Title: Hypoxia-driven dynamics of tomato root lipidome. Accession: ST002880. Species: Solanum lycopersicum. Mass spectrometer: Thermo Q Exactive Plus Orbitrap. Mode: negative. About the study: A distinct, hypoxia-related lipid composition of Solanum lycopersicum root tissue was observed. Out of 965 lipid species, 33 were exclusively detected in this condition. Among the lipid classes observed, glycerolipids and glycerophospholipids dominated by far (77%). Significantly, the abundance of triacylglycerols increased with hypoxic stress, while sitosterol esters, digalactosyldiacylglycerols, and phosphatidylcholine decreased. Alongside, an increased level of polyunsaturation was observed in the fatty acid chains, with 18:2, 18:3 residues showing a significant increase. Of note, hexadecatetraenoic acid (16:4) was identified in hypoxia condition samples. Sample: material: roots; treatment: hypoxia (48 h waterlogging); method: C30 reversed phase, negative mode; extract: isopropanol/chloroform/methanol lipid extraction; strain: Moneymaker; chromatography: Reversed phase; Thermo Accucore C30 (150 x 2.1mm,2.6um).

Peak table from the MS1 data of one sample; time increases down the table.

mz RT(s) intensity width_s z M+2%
316.062 103 2.4e5 19 1 -
147.920 103 1.9e5 327 - -
134.920 103 1.4e5 18 - -
115.924 103 1.2e5 434 - -
112.988 103 1.1e5 26 - -
148.938 103 9.7e4 70 - -
176.912 103 7.7e4 52 - -
115.879 104 1.1e5 25 - -
144.865 104 1.0e5 36 - -
351.090 104 1.0e5 20 1 -
291.160 105 1.2e5 25 - -
113.024 105 7.9e4 15 - -
380.093 106 1.0e5 22 - -
277.144 108 4.3e5 8 1 -
249.149 108 2.7e5 20 1 -
196.921 108 1.5e5 330 - -
293.212 108 1.5e5 9 1 -
144.916 108 1.1e5 28 - -
115.915 108 1.1e5 25 - -
112.980 108 8.8e4 19 - -
323.150 108 8.8e4 8 - -
190.927 109 4.9e5 52 - -
221.154 109 3.4e5 20 1 -
235.926 109 3.4e5 87 - -
231.931 109 3.3e5 18 - -
101.923 109 1.6e5 331 - -
117.924 109 1.5e5 141 - -
353.200 109 1.4e5 15 1 -
422.067 109 1.2e5 9 1 -
421.226 110 2.5e5 17 1 -
131.034 111 2.9e5 20 - -
146.926 111 1.9e5 436 - -
134.920 111 1.3e5 55 - -
145.086 113 1.0e5 8 - -
112.946 113 8.6e4 11 - -
121.028 114 7.2e5 32 - -
101.940 114 3.8e5 58 - -
128.927 114 9.7e4 17 - -
173.117 114 9.5e4 9 - -
182.988 114 8.5e4 119 - -
113.023 119 1.3e5 9 - -
112.988 119 1.0e5 29 - -
305.216 120 3.8e5 41 1 6
190.920 120 3.3e5 279 - -
179.891 120 1.9e5 100 - -
187.926 120 1.7e5 221 - -
191.919 120 1.0e5 221 - -
134.893 121 5.2e5 29 - -
100.924 121 5.0e5 8 - -
131.914 121 4.6e5 19 - -
148.918 121 1.6e5 84 - -
194.929 121 1.1e5 376 - -
393.105 121 1.1e5 8 - -
287.904 121 8.9e4 21 - -
115.915 121 8.8e4 14 - -
442.108 121 8.2e4 12 1 -
197.807 121 7.9e4 10 - -
117.918 123 3.6e5 10 - -
171.946 123 1.3e5 81 - -
337.206 123 8.6e4 8 - -
526.315 124 7.7e4 34 - -
115.879 125 8.4e4 12 - -
477.281 126 3.1e5 23 1 -
100.924 129 5.0e5 8 - -
144.979 129 9.1e4 34 - -
438.262 129 7.6e4 26 1 -
250.145 131 2.5e5 25 1 -
190.927 133 5.6e5 23 - -
180.972 133 1.2e5 71 - -
146.937 133 1.1e5 82 - -
132.867 133 1.0e5 4 - -
225.897 133 1.0e5 4 - -
221.081 134 1.3e5 92 - -
571.288 134 7.8e4 21 1 -
117.935 135 4.1e5 5 - -
129.935 135 9.1e4 28 - -
181.888 135 7.6e4 43 - -
144.866 137 8.8e4 10 - -
100.924 138 4.2e5 7 - -
383.186 138 3.1e5 31 1 -
115.959 139 8.4e4 23 - -
117.918 142 3.4e5 11 - -
144.916 142 1.1e5 15 - -
144.978 143 8.7e4 6 - -
115.916 143 8.2e4 8 - -
121.028 144 3.1e5 11 - -
117.935 144 4.2e5 18 - -
115.915 144 9.5e4 9 - -
112.980 144 7.6e4 10 - -
113.925 145 6.0e5 7 - -
144.867 146 7.7e4 8 - -
319.231 146 1.4e5 27 - -
134.894 147 3.4e5 3 - -
113.023 148 1.1e5 6 - -
146.937 148 8.8e4 12 - -
144.978 148 8.6e4 10 - -
117.918 149 3.2e5 8 - -
339.200 149 3.4e5 41 1 -
142.928 150 7.1e5 14 - -
144.928 150 9.1e4 16 - -
112.988 150 8.9e4 15 - -
144.917 151 9.6e4 18 - -
144.916 154 9.5e4 14 - -
344.093 154 2.1e5 21 - -
129.935 154 9.0e4 32 - -
151.988 154 8.4e4 213 - -
337.205 154 7.6e4 14 1 -
299.095 155 8.7e4 10 - -
328.098 155 7.8e4 12 1 -
180.972 157 1.4e5 64 - -
113.925 158 5.8e5 10 - -
133.922 158 4.3e5 19 - -
100.924 158 4.0e5 3 - -
117.918 158 3.4e5 3 - -
163.024 158 1.3e5 21 - -
144.928 160 8.4e4 18 - -
171.931 162 8.0e4 81 - -
342.855 162 2.1e5 122 - -
566.346 162 1.3e5 33 1 -
113.023 162 1.1e5 9 - -
146.937 162 8.4e4 9 - -
113.925 163 5.4e5 9 - -
163.896 163 2.9e5 95 - -
241.913 163 1.9e5 81 - -
165.893 163 1.2e5 58 - -
115.960 163 7.8e4 3 - -
144.979 163 7.7e4 4 - -
100.924 164 4.4e5 7 - -
117.918 164 3.3e5 10 - -
174.925 165 1.6e5 99 - -
112.988 165 7.7e4 16 - -
100.924 169 4.6e5 3 - -
112.980 169 8.6e4 17 - -
113.925 170 6.1e5 9 - -
293.176 170 3.7e5 134 - -
226.978 170 1.6e5 46 - -
206.972 170 1.1e5 188 - -
115.915 170 9.0e4 26 - -
478.294 171 7.7e4 27 - -
148.938 171 8.6e4 36 - -
117.918 172 3.7e5 5 - -
572.384 174 1.1e5 12 - -
144.916 175 1.1e5 25 - -
115.915 175 1.0e5 14 - -
112.980 175 8.8e4 14 - -
187.097 176 3.9e5 5 1 -
117.018 176 1.9e5 5 - -
128.034 176 1.6e5 5 - -
129.018 176 1.0e5 40 - -
112.998 176 9.2e4 7 - -
112.988 176 8.0e4 21 - -
112.945 179 8.8e4 27 - -
144.865 179 8.6e4 29 - -
115.878 179 8.3e4 29 - -
117.935 182 4.7e5 29 - -
113.023 182 1.0e5 6 - -
100.924 184 5.0e5 10 - -
484.331 184 2.3e5 10 - -
115.915 184 7.8e4 8 - -
142.928 184 6.8e5 4 - -
133.922 184 4.7e5 39 - -
117.918 184 3.3e5 14 - -
134.893 186 5.5e5 8 - -
131.914 188 4.6e5 9 - -
134.893 188 4.4e5 6 - -
101.940 188 3.4e5 16 - -
130.928 188 2.1e5 31 - -
295.228 188 9.9e4 13 - -
554.346 193 3.3e5 15 1 10
117.918 193 3.2e5 4 - -
293.870 193 8.9e4 31 1 -
482.938 193 8.2e4 26 - -
718.430 193 8.9e4 11 1 -
115.915 193 7.5e4 9 - -
341.857 194 1.6e5 111 - -
480.941 194 8.9e4 26 - -
193.930 195 7.8e4 20 - -
144.916 196 1.1e5 16 - -
257.908 197 5.6e5 159 - -
146.930 197 1.2e5 281 - -
144.928 197 1.1e5 41 - -
117.918 198 4.0e5 5 - -
258.908 198 7.6e4 44 - -
101.940 199 3.5e5 9 - -
213.918 199 2.0e5 107 - -
115.915 199 9.0e4 5 - -
117.935 200 5.0e5 12 - -
466.294 200 2.7e5 27 - -
146.937 201 7.9e4 16 - -
144.980 201 7.7e4 7 - -
131.914 201 4.5e5 8 - -
130.928 201 2.0e5 5 - -
144.928 201 9.8e4 6 - -
113.925 203 6.0e5 7 - -
117.918 203 3.6e5 10 - -
130.928 203 2.2e5 23 - -
144.978 206 9.1e4 7 1 -
144.916 206 8.7e4 11 - -
115.959 206 8.5e4 4 1 -
115.915 206 8.0e4 9 - -
119.923 207 1.0e5 274 - -
113.023 207 9.4e4 4 - -
144.980 207 7.6e4 3 - -
100.924 208 4.9e5 29 - -
131.914 208 4.8e5 9 - -
134.893 208 4.1e5 5 - -
101.940 208 3.2e5 8 - -
144.928 208 1.0e5 14 - -
193.930 208 7.8e4 6 1 -
144.916 213 9.3e4 15 - -
115.915 213 8.3e4 11 - -
117.918 214 3.4e5 6 - -
133.922 216 4.6e5 40 - -
115.915 216 9.1e4 13 - -
102.930 216 8.6e4 29 - -
115.879 216 8.6e4 13 - -
113.925 217 5.5e5 6 - -
131.914 217 4.6e5 7 - -
101.940 217 3.0e5 17 - -
144.866 217 8.8e4 14 - -
112.945 217 7.7e4 17 - -
117.918 218 3.7e5 3 - -
146.922 219 2.4e5 238 - -
115.879 222 8.5e4 4 - -
117.924 222 1.2e5 20 - -
117.918 225 3.7e5 7 - -
144.916 225 9.5e4 12 - -
115.915 225 8.3e4 17 - -
144.917 225 8.1e4 9 - -
148.938 226 8.9e4 28 - -
115.960 226 8.0e4 4 - -
117.935 226 5.0e5 17 - -
134.894 226 2.5e5 4 - -
144.928 226 1.0e5 46 - -
144.978 226 8.2e4 11 - -
100.924 228 4.8e5 6 - -
377.142 228 9.6e4 21 1 -
422.140 229 4.1e5 23 1 5
117.918 229 3.7e5 15 - -
112.988 229 9.1e4 41 - -
115.959 229 8.0e4 8 - -
113.023 230 1.0e5 8 - -
271.228 231 3.1e5 23 1 -
100.924 232 4.1e5 4 - -
115.878 232 7.8e4 8 - -
101.940 232 3.1e5 21 - -
193.930 232 7.6e4 13 - -
117.935 233 4.7e5 6 - -
131.914 233 4.4e5 18 - -
144.980 235 7.7e4 5 - -
114.933 236 3.7e5 53 - -
144.916 236 9.5e4 9 - -
130.928 236 2.1e5 23 - -
144.866 236 8.7e4 6 - -
115.915 236 8.0e4 8 - -
115.879 236 7.8e4 8 - -
144.916 237 1.0e5 22 - -
115.915 237 7.8e4 15 - -
737.397 240 1.2e5 14 1 17
117.935 241 4.9e5 8 - -
113.023 242 8.1e4 6 - -
115.878 242 7.6e4 7 - -
144.917 245 1.0e5 15 - -
146.937 245 9.3e4 43 - -
115.915 245 8.3e4 8 - -
100.924 246 4.3e5 10 - -
372.124 247 2.1e5 24 1 -
113.023 248 9.0e4 6 - -
144.978 248 8.2e4 13 - -
115.959 248 7.9e4 18 - -
115.915 249 8.4e4 9 - -
131.914 249 4.1e5 7 - -
117.918 250 3.5e5 13 - -
117.935 250 5.0e5 3 - -
131.914 251 4.2e5 5 - -
134.920 251 1.3e5 60 - -
115.879 251 8.3e4 15 - -
163.921 256 8.4e4 178 - -
117.935 257 5.3e5 9 - -
131.914 257 4.6e5 6 - -
144.866 257 8.3e4 14 - -
101.940 257 2.9e5 11 - -
117.918 258 4.1e5 19 - -
115.915 258 9.3e4 15 - -
144.916 259 9.9e4 10 - -
568.362 259 8.6e4 13 1 -
113.925 259 6.1e5 7 - -
134.893 259 4.7e5 13 - -
542.934 259 9.0e4 24 - -
130.928 261 2.2e5 17 - -
144.928 261 9.9e4 15 - -
142.928 262 7.0e5 5 - -
117.935 262 5.3e5 5 - -
148.938 262 7.8e4 39 - -
133.922 262 4.6e5 26 - -
115.915 262 9.4e4 16 - -
115.960 262 8.6e4 15 - -
144.979 262 8.4e4 14 1 -
100.924 263 4.7e5 15 - -
134.921 263 1.2e5 9 - -
544.931 263 9.2e4 27 1 74
113.925 263 6.2e5 11 - -
142.928 266 6.2e5 5 - -
113.023 266 9.9e4 8 - -
133.922 267 5.0e5 13 - -
131.914 267 4.0e5 5 - -
134.893 267 3.2e5 4 - -
115.915 270 9.1e4 13 - -
100.924 270 4.3e5 2 - -
131.914 271 4.1e5 11 - -
144.917 271 1.2e5 4 - -
115.916 271 1.1e5 5 - -
115.960 271 7.6e4 5 - -
134.920 272 1.2e5 9 - -
480.309 272 9.4e4 14 1 -
144.980 272 8.1e4 7 - -
117.935 273 5.5e5 11 - -
115.915 273 8.8e4 12 - -
113.022 273 7.8e4 5 - -
144.916 274 1.0e5 18 - -
144.928 276 1.0e5 12 - -
144.865 276 8.1e4 5 - -
142.928 278 6.3e5 4 - -
117.935 278 4.9e5 5 - -
112.980 279 9.6e4 12 - -
112.988 280 1.0e5 14 - -
134.920 281 1.2e5 6 - -
408.161 281 1.0e5 24 - -
117.918 282 3.6e5 9 - -
113.023 282 1.2e5 7 - -
113.925 282 5.8e5 15 - -
131.914 282 4.2e5 4 - -
779.407 282 1.3e5 8 1 -
117.935 283 5.7e5 7 - -
115.915 283 8.6e4 9 - -
131.914 286 3.8e5 4 - -
112.988 286 9.8e4 21 - -
148.938 287 8.8e4 24 - -
117.918 289 3.5e5 4 - -
112.988 290 1.4e5 25 - -
144.928 290 9.8e4 23 - -
386.140 291 1.6e5 12 1 -
115.879 291 9.1e4 26 - -
117.918 292 3.7e5 8 - -
349.242 292 3.6e5 10 1 -
112.945 292 1.2e5 18 - -
115.915 292 9.4e4 20 - -
113.987 292 3.9e5 32 - -
226.978 292 3.9e5 26 - -
112.980 292 1.1e5 14 - -
279.233 295 1.3e5 9 1 -
156.980 296 5.1e5 28 1 18
117.935 296 6.1e5 7 - -
379.158 296 4.8e5 9 1 7
538.133 296 1.3e5 10 1 -
422.162 296 9.3e4 9 1 -
606.923 298 1.1e5 10 - -
113.023 299 1.2e5 5 - -
115.959 299 8.6e4 10 1 -
144.978 299 7.6e4 10 - -
100.924 300 4.0e5 6 - -
130.928 300 2.3e5 45 - -
133.922 300 4.8e5 25 - -
131.914 301 4.3e5 12 - -
117.935 303 6.5e5 20 - -
100.924 303 4.3e5 3 - -
144.916 303 1.0e5 12 - -
115.915 303 9.5e4 27 - -
115.880 304 8.1e4 13 - -
144.977 305 7.6e4 4 - -
131.914 306 4.0e5 6 - -
117.918 306 3.8e5 4 - -
113.987 307 3.0e5 43 - -
102.930 308 9.0e4 12 - -
608.920 308 8.3e4 37 - -
115.923 308 7.6e4 7 - -
133.922 309 5.4e5 28 - -
100.924 309 4.5e5 10 - -
117.918 309 4.0e5 11 - -
720.901 309 1.3e5 31 - -
722.898 309 9.6e4 24 - -
115.959 309 9.5e4 12 - -
718.904 309 1.0e5 30 - -
117.924 310 1.3e5 123 - -
265.144 310 9.1e4 8 - -
604.926 311 8.9e4 22 1 -
130.928 313 2.2e5 3 - -
131.914 313 4.2e5 9 - -
113.925 315 6.1e5 4 - -
100.924 315 3.7e5 2 - -
146.922 315 2.0e5 28 - -
115.915 315 8.8e4 10 - -
101.940 316 3.0e5 11 - -
708.846 317 7.7e4 23 - -
179.891 317 1.2e5 53 - -
163.896 317 1.1e5 37 - -
706.849 317 8.2e4 28 - -
130.928 319 2.0e5 8 - -
144.865 321 8.4e4 22 - -
115.879 321 8.1e4 7 - -
